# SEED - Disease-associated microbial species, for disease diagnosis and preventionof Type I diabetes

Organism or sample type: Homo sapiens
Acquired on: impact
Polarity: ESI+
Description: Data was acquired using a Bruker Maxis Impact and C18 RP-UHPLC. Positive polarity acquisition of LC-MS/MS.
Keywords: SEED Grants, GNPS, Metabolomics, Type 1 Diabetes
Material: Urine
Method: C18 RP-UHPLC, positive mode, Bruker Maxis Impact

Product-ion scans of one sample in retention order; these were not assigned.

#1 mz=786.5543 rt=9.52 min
717.5135	1
757.5286	3
758.0372	1
783.5523	2
783.6116	3
783.8901	2
784.2101	1
784.2768	1
784.6029	2
786.5546	100

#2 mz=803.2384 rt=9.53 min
467.3186	3
525.3618	3
583.4068	2
736.5473	2
737.5198	3
799.6071	4
800.5618	3
800.6052	3
801.5762	3
803.2369	100

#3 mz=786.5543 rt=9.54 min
117.0926	1
447.3007	1
505.3442	1
717.5146	1
757.5303	1
783.6017	1
783.8849	1
784.5581	1
784.6074	1
786.5546	100

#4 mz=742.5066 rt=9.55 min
226.9564	2
505.3478	1
725.5090	6
725.8463	4
725.9967	1
726.1692	1
739.5787	4
740.5265	3
740.5850	3
742.5092	100

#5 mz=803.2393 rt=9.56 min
467.3163	2
496.3429	3
525.3630	2
737.5341	2
799.6041	4
800.5426	2
800.6054	3
801.5057	2
801.5961	4
803.2367	100

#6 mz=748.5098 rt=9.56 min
725.5108	75
725.8469	100
726.1832	55
726.5145	31
726.8517	16
744.8577	12
745.1915	14
745.5283	19
746.5131	6
746.5591	5

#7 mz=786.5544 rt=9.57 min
117.0926	1
389.2583	1
447.2982	1
505.3450	1
563.3803	1
621.4279	1
679.4689	1
717.5164	1
783.5989	1
786.5544	100

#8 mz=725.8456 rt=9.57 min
389.2576	1
409.2729	2
438.2935	2
438.8014	1
467.3148	2
496.3374	2
496.8401	1
505.3439	1
679.4676	1
725.8453	100

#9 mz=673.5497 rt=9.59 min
245.1573	15
309.2608	44
337.2587	39
355.2688	100
356.2711	26
357.2826	19
365.1393	29
670.5209	13
671.4626	17
671.5140	22

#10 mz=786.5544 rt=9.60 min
117.0915	1
389.2558	1
447.2994	1
505.3428	1
563.3868	1
621.4272	1
679.4709	1
717.5164	1
783.6037	1
786.5543	100

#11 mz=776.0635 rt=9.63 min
117.0920	77
175.1355	65
389.2554	81
447.3009	100
505.3430	86
563.3856	77
621.4261	81
679.4711	69
737.5130	50
772.5389	46

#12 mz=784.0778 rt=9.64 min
117.0922	52
175.1348	47
389.2581	70
447.2993	100
505.3404	84
563.3864	68
621.4266	61
679.4708	51
725.8449	54
737.5097	50

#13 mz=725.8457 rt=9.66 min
409.2722	1
438.2976	2
438.7943	1
447.3014	1
467.3185	1
496.3357	1
525.3579	1
679.4688	1
723.4958	1
725.8453	100

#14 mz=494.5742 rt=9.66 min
90.9780	5
158.9675	10
184.8917	2
224.9062	2
226.9549	4
242.2862	2
491.4671	2
492.5602	3
494.5746	100

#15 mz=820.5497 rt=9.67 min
785.5483	4
786.5546	100
787.0549	100
787.5567	51
788.0586	19
788.5599	5
802.9037	8
803.2366	5
816.5878	5
817.0749	5

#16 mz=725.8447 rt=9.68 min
380.2532	1
409.2730	1
409.7784	1
438.2947	2
447.2985	2
467.3161	1
496.3356	1
525.3600	1
554.3818	1
725.8448	100

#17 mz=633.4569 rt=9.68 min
90.9770	8
158.9663	24
211.0975	26
226.9543	44
309.2843	4
445.3505	8
630.4113	4
630.5064	7
631.4313	20
633.4554	100

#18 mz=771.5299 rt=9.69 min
226.9555	12
389.2596	7
447.3006	5
505.3454	6
679.4671	6
725.5124	7
725.8464	8
726.1808	5
769.4448	7
771.5300	100

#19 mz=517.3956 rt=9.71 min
158.9673	4
184.8889	4
233.1178	100
234.1227	12
235.1359	11
243.9456	2
251.1304	3
515.3805	3
517.3934	33

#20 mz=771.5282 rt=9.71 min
226.9541	9
725.5146	7
725.8435	8
726.1771	4
769.1983	6
769.4412	4
769.5430	5
769.5897	4
769.9474	3
771.5300	100

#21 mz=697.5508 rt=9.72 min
226.9559	7
321.2454	12
323.2614	23
397.2784	19
398.2779	6
553.5481	7
694.5381	7
694.9857	5
695.5364	52
697.5507	100

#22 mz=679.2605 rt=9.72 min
226.9570	3
337.1104	44
338.1143	10
339.1212	3
357.2848	21
358.2885	12
365.1417	100
366.1434	25
676.4802	5
677.4901	14

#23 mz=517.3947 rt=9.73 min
107.9680	2
158.9668	5
184.8923	4
226.9546	2
233.1174	100
234.1214	15
235.1340	10
236.1342	2
251.1301	2
517.3928	30

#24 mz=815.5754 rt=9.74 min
175.1329	1
186.1262	1
389.2583	1
621.4244	1
737.5023	1
786.5571	2
787.0533	1
813.5438	1
813.6109	1
815.5748	100

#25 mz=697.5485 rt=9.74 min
226.9539	11
321.2445	34
322.2457	5
323.2600	26
397.2778	26
398.2808	7
626.4277	5
694.5040	5
695.5380	69
697.5505	100

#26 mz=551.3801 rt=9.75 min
265.1455	15
337.1091	5
548.3563	3
548.4069	14
548.5070	5
549.4220	12
549.4697	5
549.5226	4
551.3791	100

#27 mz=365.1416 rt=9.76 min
90.9779	47
158.9665	30
161.0224	4
226.9555	14
243.1044	10
365.1422	100

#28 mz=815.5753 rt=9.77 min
117.0917	1
175.1357	1
186.1269	1
389.2550	1
447.3002	1
505.3441	1
563.3865	1
621.4270	1
737.5176	1
815.5752	100

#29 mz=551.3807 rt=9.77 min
265.1447	5
338.1107	1
505.3415	1
548.3991	3
548.4941	2
548.5845	1
549.4108	3
549.4954	1
549.8782	1
551.3802	100

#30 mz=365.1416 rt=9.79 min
90.9773	53
105.0344	6
158.9659	31
161.0246	3
163.0777	4
184.8921	4
226.9544	12
243.1041	6
363.2239	3
365.1411	100

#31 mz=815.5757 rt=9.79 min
117.0920	1
186.1259	1
389.2562	1
447.2976	1
505.3414	1
563.3849	1
621.4319	1
815.5754	100

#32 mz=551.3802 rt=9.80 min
218.9251	1
389.2553	1
447.2976	1
548.4380	1
548.4921	1
548.5345	1
549.3730	1
549.4222	1
549.5143	1
551.3804	100

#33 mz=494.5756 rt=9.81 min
90.9770	6
158.9659	11
226.9538	6
476.4261	2
477.4474	2
491.4390	2
492.3819	2
492.5114	2
492.5643	4
494.5742	100

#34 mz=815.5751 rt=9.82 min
117.0923	1
447.3005	1
505.3427	1
563.3845	1
621.4285	1
679.4711	1
815.5757	100

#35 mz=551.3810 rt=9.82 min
331.2179	1
337.1109	1
338.1127	1
380.2454	1
548.4936	1
549.4053	1
549.5228	1
549.8795	1
551.3802	100

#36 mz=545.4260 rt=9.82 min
261.1494	100
262.1548	16
313.2007	4
337.1093	7
389.2568	7
409.2761	3
447.3028	3
496.3438	2
543.4074	2
545.4241	53

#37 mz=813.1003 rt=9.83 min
117.0919	84
175.1351	62
186.1275	66
389.2573	85
447.2987	91
505.3415	100
563.3890	100
621.4276	96
679.4715	72
737.5128	62

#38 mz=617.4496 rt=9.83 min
331.1565	6
333.1704	15
334.1749	4
393.9744	4
475.9993	3
477.9945	4
540.0128	13
558.0239	6
615.4338	16
617.4479	100

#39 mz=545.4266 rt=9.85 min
117.0917	3
261.1501	100
262.1544	14
337.1094	8
380.2480	2
389.2546	3
409.2736	4
447.2968	6
505.3427	2
545.4251	60

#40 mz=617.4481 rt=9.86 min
331.1580	5
333.1729	18
393.9729	4
477.9976	6
540.0139	15
558.0238	5
614.7552	4
615.0904	4
615.4335	17
617.4491	100

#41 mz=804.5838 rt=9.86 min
117.0932	7
447.2985	8
505.3423	7
621.4302	8
679.4691	7
800.5511	10
801.0535	30
801.5554	22
802.9003	100
804.5725	8

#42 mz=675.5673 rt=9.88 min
261.1888	7
265.2567	7
283.2671	10
337.1093	22
339.2748	9
357.2838	100
358.2862	26
365.1407	41
366.1451	6
673.4798	13

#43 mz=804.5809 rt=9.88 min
389.2584	6
447.2990	6
505.3356	6
563.3817	7
621.4296	6
800.5508	13
801.0540	48
801.5559	29
802.0540	12
802.9009	100

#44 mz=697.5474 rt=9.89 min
226.9570	5
321.2451	9
323.2589	7
414.3030	7
417.2274	4
626.4299	8
627.4366	3
694.5363	4
695.5367	38
697.5518	100

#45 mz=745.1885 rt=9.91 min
725.5117	17
725.8446	18
726.1777	8
726.5125	5
741.5982	13
742.5079	3
742.5970	8
743.5305	5
743.6015	4
745.1906	100

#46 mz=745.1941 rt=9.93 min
226.9539	3
725.5098	10
725.8442	13
726.1798	6
726.5156	5
741.5991	8
742.5995	6
743.5127	3
743.5577	3
745.1924	100

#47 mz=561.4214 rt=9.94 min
90.9772	2
158.9661	2
226.9557	2
275.1291	4
277.1421	2
279.1632	1
559.4095	6
559.4822	3
559.5242	3
561.4209	100

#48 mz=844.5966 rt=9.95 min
117.0923	1
447.2979	1
563.3846	1
815.5718	2
816.0811	1
841.5932	3
841.9330	2
842.2682	2
842.6140	1
844.5983	100

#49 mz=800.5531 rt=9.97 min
117.0934	8
226.9537	6
409.2752	13
467.3129	5
496.3393	9
505.3437	6
797.5720	7
797.6156	8
798.5394	6
800.5530	100

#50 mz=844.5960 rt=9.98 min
389.2576	1
505.3404	1
563.3849	1
621.4262	1
679.4714	1
737.5137	1
841.5920	1
841.9308	1
842.2678	1
844.5968	100

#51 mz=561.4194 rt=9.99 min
117.0920	2
158.9680	3
226.9551	3
275.1308	3
389.2577	2
409.2704	2
447.2990	2
505.3380	2
559.4088	3
561.4213	100

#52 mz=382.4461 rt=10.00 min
107.9682	4
130.1591	4
270.3180	5
382.4464	100

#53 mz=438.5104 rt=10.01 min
85.1025	1
186.2256	1
436.2761	1
436.3284	2
436.4021	12
438.5102	100

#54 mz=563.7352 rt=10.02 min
90.9790	10
158.9663	43
226.9542	52
389.2560	12
409.2722	11
438.2956	24
447.2963	15
505.3445	11
560.4897	10
561.4196	100

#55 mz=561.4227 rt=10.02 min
226.9547	16
380.2478	13
389.2573	20
438.2969	13
447.3016	21
467.3170	15
496.3340	13
505.3474	17
559.4069	22
561.4196	100

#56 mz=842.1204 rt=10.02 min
117.0924	65
175.1354	53
226.9551	73
389.2542	67
447.2999	100
505.3397	78
563.3823	79
621.4284	82
679.4703	76
737.5124	59

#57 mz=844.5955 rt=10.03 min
389.2559	1
447.2993	1
505.3423	1
563.3853	1
621.4288	1
679.4703	1
737.5112	1
844.5957	100

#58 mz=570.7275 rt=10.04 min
158.9650	1
226.9540	1
389.2587	1
570.7267	100

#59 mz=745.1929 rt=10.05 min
226.9540	1
262.2567	3
438.2964	1
725.5107	3
725.8461	3
741.8397	2
742.5172	1
742.5981	1
743.5140	2
745.1917	100

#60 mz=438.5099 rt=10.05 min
214.2563	2
436.3976	11
438.5093	100

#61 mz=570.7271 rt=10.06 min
389.2585	1
570.7277	100

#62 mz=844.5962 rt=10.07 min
117.0923	1
389.2568	1
447.2985	1
505.3424	1
563.3846	1
621.4282	1
679.4710	1
737.5119	1
844.5964	100

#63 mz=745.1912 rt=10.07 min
262.2570	3
409.2747	2
438.2935	2
496.3386	1
725.5095	2
725.8483	2
737.5184	1
742.5185	1
743.5408	1
745.1924	100

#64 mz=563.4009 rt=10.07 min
90.9764	25
158.9666	61
226.9546	100
380.2503	29
389.2560	37
409.2705	32
438.2941	19
447.2993	45
505.3401	33
561.4153	40

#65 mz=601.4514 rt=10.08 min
226.9552	2
315.1607	4
317.1771	100
318.1796	21
411.3651	2
599.4407	6
601.4503	35

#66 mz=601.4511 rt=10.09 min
315.1624	4
317.1768	100
318.1797	23
319.1852	3
411.3681	7
599.4356	4
601.4529	30

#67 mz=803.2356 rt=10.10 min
226.9551	2
467.3173	2
496.3387	2
583.4118	2
744.8581	3
745.1971	4
745.5319	4
799.5458	2
801.5581	5
803.2356	100

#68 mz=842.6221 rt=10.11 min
117.0919	84
175.1354	68
186.1266	69
389.2568	83
447.2969	100
505.3425	88
563.3860	87
621.4316	98
679.4682	100
795.5530	72

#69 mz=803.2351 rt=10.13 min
226.9534	2
438.2926	2
467.3157	2
744.8530	4
745.1871	3
745.5245	3
799.5383	2
800.5459	2
801.5643	3
803.2341	100

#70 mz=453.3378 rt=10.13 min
187.0393	100
188.0410	13
205.0448	5
450.4126	7
451.2740	4
451.4083	5
453.3389	11

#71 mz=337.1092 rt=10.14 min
267.1568	5
335.1878	14
335.2293	5
337.1089	100

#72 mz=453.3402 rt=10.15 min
184.8934	3
187.0390	100
188.0418	14
205.0487	8
450.4203	5
451.2711	4
451.4112	4
453.3401	16

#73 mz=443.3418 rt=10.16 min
179.0695	3
315.1030	3
333.1122	1
343.1743	2
389.1790	2
440.5153	6
441.3223	2
443.3410	100

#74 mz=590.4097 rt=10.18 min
142.9399	1
305.1760	1
505.3386	1
563.3836	1
587.4209	1
587.5555	2
588.4414	1
588.5143	1
588.5664	1
590.4088	100

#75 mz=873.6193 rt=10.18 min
389.2570	1
533.2607	3
534.2658	1
592.2767	4
593.2844	9
594.2872	4
844.5952	1
845.0978	1
871.5854	15
873.6167	100

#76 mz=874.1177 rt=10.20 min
505.3418	1
533.2621	2
592.2780	2
593.2830	5
594.2856	2
621.4277	1
679.4684	1
871.5844	8
872.5952	8
874.1183	100

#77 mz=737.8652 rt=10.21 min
380.2536	10
409.2715	17
438.2945	17
447.2997	10
467.3163	14
496.3386	12
496.8409	10
525.3572	10
734.5428	100
735.5460	71

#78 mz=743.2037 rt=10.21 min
409.2739	66
447.2986	79
467.3148	66
467.8191	63
525.3578	64
621.4238	60
737.5127	67
740.2583	100
740.5078	69
740.7601	62

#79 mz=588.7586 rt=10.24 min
117.0916	48
389.2589	88
409.2715	52
438.2961	66
447.2983	100
467.3144	56
505.3424	83
563.3878	54

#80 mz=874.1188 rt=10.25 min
505.3416	1
533.2612	1
592.2744	1
593.2843	2
594.2883	1
621.4280	1
679.4710	1
871.5864	3
872.6011	4
874.1190	100

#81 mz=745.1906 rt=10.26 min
380.2509	1
409.2728	1
438.2952	1
447.2981	1
467.3195	1
496.3352	1
525.3568	1
679.4718	1
737.5167	1
745.1909	100

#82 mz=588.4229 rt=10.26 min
175.1346	37
313.2049	44
331.2108	36
389.2546	94
438.2923	63
447.2973	100
467.3135	38
505.3401	67
563.3835	65
585.4524	42

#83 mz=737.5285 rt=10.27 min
380.2510	10
409.2726	13
409.7780	8
438.2922	17
467.3173	17
467.8166	10
496.3369	15
525.3601	12
734.5428	100
735.5455	63

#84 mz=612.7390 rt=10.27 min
590.0756	94
590.4102	100
590.7416	55
591.0770	23
591.4158	7
609.4237	8
609.5145	5
610.0912	5
610.4244	6
610.5280	5

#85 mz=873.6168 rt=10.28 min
447.3000	1
505.3433	1
563.3831	1
593.2833	1
621.4281	1
679.4704	1
795.5526	1
871.5880	2
873.6170	100

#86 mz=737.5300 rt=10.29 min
380.2509	21
389.2545	19
409.2703	29
438.2950	29
467.3157	30
496.3354	30
496.8411	19
554.3810	19
734.5434	100
735.5427	69

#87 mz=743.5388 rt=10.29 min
409.2718	92
438.2939	100
467.3161	75
496.3347	61
505.3446	53
554.3801	71
621.4274	48
740.2589	82
740.5139	77
741.5271	65

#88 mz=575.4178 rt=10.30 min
164.9213	8
261.1131	11
261.1496	47
262.1545	9
337.1089	16
338.1099	7
365.1399	7
412.3734	7
573.4547	47
575.4220	100

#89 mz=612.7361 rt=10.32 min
317.1764	39
590.0754	95
590.4091	98
590.7431	63
591.0778	28
609.4208	69
609.7579	100
610.0895	54
610.4305	31
610.5236	11

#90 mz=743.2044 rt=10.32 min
409.2694	59
438.2953	92
447.2971	71
467.3180	97
496.3296	61
525.3621	71
679.4704	67
740.0071	63
740.5081	76
741.5199	100

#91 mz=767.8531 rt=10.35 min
226.9534	16
699.5041	9
744.8566	100
745.1912	100
745.5272	61
745.8574	37
746.1949	16
764.2040	8
764.5355	15
764.8710	8

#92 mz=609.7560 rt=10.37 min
226.9565	2
590.0713	7
590.4078	5
590.7396	2
591.0853	1
606.4545	2
607.4714	2
607.9177	2
608.1674	3
609.7560	100

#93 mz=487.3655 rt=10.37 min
90.9783	6
158.9667	11
216.9245	2
217.0774	2
226.9529	3
485.3554	5
487.3663	100

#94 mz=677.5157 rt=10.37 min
337.1082	51
338.1121	10
365.1413	100
366.1427	18
435.2877	6
590.4826	9
591.4840	5
675.4776	8
675.5209	12
677.5173	86

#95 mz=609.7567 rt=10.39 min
590.0701	1
590.4074	1
606.4719	1
607.4832	1
607.9260	1
608.1783	2
609.7566	100

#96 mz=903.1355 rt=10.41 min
226.9537	2
505.3422	1
795.5508	1
873.6109	3
874.1223	2
874.6211	1
899.6345	1
901.2902	1
901.6317	5
903.1398	100

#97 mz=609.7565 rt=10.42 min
389.2551	1
447.2963	1
505.3431	1
563.3870	1
608.1715	1
609.7568	100

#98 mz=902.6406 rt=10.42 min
175.1342	1
226.9540	1
447.3014	1
505.3398	1
563.3844	1
679.4738	1
795.5540	1
873.6177	1
874.1203	1
902.6384	100

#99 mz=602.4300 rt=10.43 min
315.1601	100
389.2552	35
409.2735	32
438.2932	37
447.2976	36
467.3178	28
599.4335	80
599.7477	36
600.0729	28
600.4346	37

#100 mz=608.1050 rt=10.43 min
265.9617	48
380.2552	45
389.2536	45
409.2729	35
447.2984	100
467.3154	33
505.3380	56
563.3862	51
605.4537	74
606.4581	41

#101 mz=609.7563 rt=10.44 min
447.3003	1
505.3411	1
609.7563	100

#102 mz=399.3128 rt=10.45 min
129.9888	3
396.4655	11
397.2997	4
397.4681	6
399.3131	100

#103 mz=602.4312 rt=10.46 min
315.1600	100
389.2578	26
409.2734	39
438.2939	34
447.2975	32
467.3142	28
599.4374	57
599.7435	37
600.0741	25
600.4402	37

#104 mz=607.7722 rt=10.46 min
389.2569	87
409.2751	60
438.2954	43
447.2992	100
467.3152	47
505.3445	61
563.3799	80
604.5442	41
605.4316	39
605.4814	65

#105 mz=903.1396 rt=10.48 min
621.4261	1
679.4661	1
737.5064	1
900.6432	1
901.6316	2
903.1386	100

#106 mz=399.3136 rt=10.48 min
129.9890	3
379.3175	1
396.4584	10
397.2961	3
397.3325	2
397.4666	8
399.3130	100

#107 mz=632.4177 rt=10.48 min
158.9661	8
226.9537	19
317.1755	13
609.4208	91
609.7568	100
610.0899	59
610.4244	29
610.7596	11
629.4776	12
630.4829	6

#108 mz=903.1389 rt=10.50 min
447.2974	1
505.3423	1
563.3865	1
621.4263	1
737.5092	1
901.6308	1
903.1387	100

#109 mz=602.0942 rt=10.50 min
117.0918	67
315.1592	98
380.2496	69
389.2546	100
409.2728	86
438.2934	81
447.2986	93
467.3159	66
599.4139	76
599.7419	87

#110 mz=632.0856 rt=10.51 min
226.9546	21
317.1755	34
318.1791	8
609.4225	90
609.7557	100
610.0905	61
610.4252	22
629.1056	8
629.4800	20
630.4831	11

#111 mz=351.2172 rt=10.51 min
80.9469	5
90.9768	7
333.2072	9
349.2007	33
351.2185	100

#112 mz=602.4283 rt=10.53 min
351.2288	43
380.2509	48
389.2551	67
409.2722	64
409.7756	34
438.2931	66
447.2986	100
467.3164	59
599.4081	48
599.7421	51

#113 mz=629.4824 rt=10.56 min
317.1759	100
318.1800	26
345.2432	5
609.4217	45
609.7558	47
610.0919	18
610.4263	7
626.5245	4
627.4838	7
629.4823	42

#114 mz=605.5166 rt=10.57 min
319.1894	28
323.2582	36
389.2554	40
409.2725	31
438.2916	35
447.2968	47
496.3386	27
505.3409	31
603.4651	42
605.5196	100

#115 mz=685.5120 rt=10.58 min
226.9548	3
399.2238	5
401.2339	100
402.2393	25
403.2444	7
414.3083	3
683.1389	5
683.4871	11
683.9294	3
685.5095	75

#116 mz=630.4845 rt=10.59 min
317.1757	72
318.1790	11
609.4214	17
609.7562	17
610.0902	10
610.4266	5
628.0977	7
628.4333	10
628.7681	100
630.4846	8

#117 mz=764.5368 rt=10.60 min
226.9536	6
744.8555	38
745.1910	38
745.5239	21
745.8566	12
746.1964	3
761.5393	4
762.5324	4
762.9172	3
764.5387	100

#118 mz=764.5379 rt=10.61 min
226.9524	4
744.8543	27
745.1899	34
745.5242	17
745.8618	8
746.1888	5
761.5307	4
762.5231	3
762.5654	3
764.5381	100
